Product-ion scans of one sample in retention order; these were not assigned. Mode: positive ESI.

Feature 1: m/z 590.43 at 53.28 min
(255.2315 100)
(227.2002 99)
(256.2349 84)
(228.2038 60)
(175.1328 34)
(233.1741 15)
(572.5394 12)
(257.2376 12)
(229.2064 7)
(554.5288 6)
(573.5434 6)
(464.3106 5)
(250.2522 5)
(340.3569 5)

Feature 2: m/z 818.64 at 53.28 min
(227.2003 100)
(309.2784 86)
(310.2816 23)
(228.2037 17)
(299.0612 15)
(359.0279 15)
(355.0693 13)
(285.0092 12)
(340.3568 6)
(225.0428 4)
(360.0283 4)
(356.0699 4)
(300.0617 4)
(175.1330 3)

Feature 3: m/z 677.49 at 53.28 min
(340.3568 100)
(278.2838 27)
(292.2993 13)
(290.2837 10)
(279.2874 8)
(175.1329 7)
(291.2871 7)
(264.2679 4)
(266.2836 4)
(233.1743 3)
(156.0323 3)
(157.1221 3)
(376.2506 3)
(537.4856 2)

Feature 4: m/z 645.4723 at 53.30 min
(175.1328 100)
(278.2836 39)
(233.1742 39)
(157.1222 36)
(292.2994 23)
(279.2870 20)
(264.2678 14)
(291.2152 12)
(227.1994 12)
(621.4175 10)
(447.2903 9)
(307.2629 9)
(293.3021 9)
(563.3747 9)

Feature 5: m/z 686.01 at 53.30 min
(233.1743 100)
(290.2838 82)
(307.2621 54)
(460.3622 51)
(355.0685 50)
(359.0275 43)
(683.5643 42)
(285.0088 37)
(459.3509 28)
(227.1997 27)
(299.0612 27)
(547.4691 26)
(604.5289 25)
(461.3652 24)

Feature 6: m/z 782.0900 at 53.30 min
(175.1329 100)
(184.0733 100)
(233.1745 45)
(340.3568 44)
(227.2003 34)
(307.2624 31)
(255.2316 24)
(299.0608 16)
(679.4615 16)
(621.4157 15)
(447.2916 14)
(505.3345 14)
(563.3752 14)
(327.2893 13)

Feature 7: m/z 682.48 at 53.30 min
(340.3568 100)
(341.3602 64)
(458.3469 30)
(175.1328 23)
(460.3624 18)
(236.1490 15)
(342.3635 12)
(233.1743 12)
(440.3350 10)
(157.1222 9)
(442.3516 7)
(459.3499 7)
(264.2683 7)
(307.2626 6)

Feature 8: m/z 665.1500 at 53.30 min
(523.4717 100)
(524.4757 41)
(175.1329 31)
(184.0732 31)
(359.0280 23)
(227.2002 18)
(292.2997 15)
(157.1219 14)
(278.2837 13)
(233.1741 12)
(255.2317 11)
(525.4771 9)
(299.2581 9)
(268.2627 8)

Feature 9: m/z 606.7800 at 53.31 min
(255.2314 100)
(227.2003 93)
(256.2349 26)
(228.2036 21)
(175.1328 15)
(157.1221 7)
(233.1746 6)
(257.2383 3)
(229.2056 3)
(133.0859 2)
(184.0733 2)
(159.1380 1)
(176.1364 1)
(251.1852 1)

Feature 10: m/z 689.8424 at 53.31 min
(290.2837 100)
(278.2838 85)
(175.1328 18)
(291.2871 16)
(279.2870 12)
(304.2992 10)
(233.1744 9)
(184.0733 7)
(558.5241 7)
(227.2002 7)
(157.1222 7)
(292.2993 6)
(523.4712 5)
(340.3570 5)

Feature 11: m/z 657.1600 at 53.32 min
(175.1327 100)
(290.2834 50)
(233.1745 48)
(157.1222 42)
(278.2837 41)
(462.1887 25)
(156.0324 24)
(389.1604 17)
(390.1660 16)
(376.2505 16)
(227.2001 15)
(307.2617 12)
(291.2876 10)
(292.3001 10)

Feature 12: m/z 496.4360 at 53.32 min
(59.0499 100)
(104.0709 93)
(122.0813 93)
(478.4246 37)
(95.0860 28)
(227.2004 27)
(57.0343 27)
(87.0445 23)
(81.0705 22)
(86.0606 19)
(109.1015 19)
(69.0706 17)
(83.0861 16)
(57.0707 16)

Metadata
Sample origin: Theonella swinhoei
Instrument: Q Exactive
Preparation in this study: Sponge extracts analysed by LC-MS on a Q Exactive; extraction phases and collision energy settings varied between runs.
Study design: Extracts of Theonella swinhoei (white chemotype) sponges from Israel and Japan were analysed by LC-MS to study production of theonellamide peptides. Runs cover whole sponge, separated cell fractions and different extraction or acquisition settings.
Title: Theonella swinhoei (white chemotype)
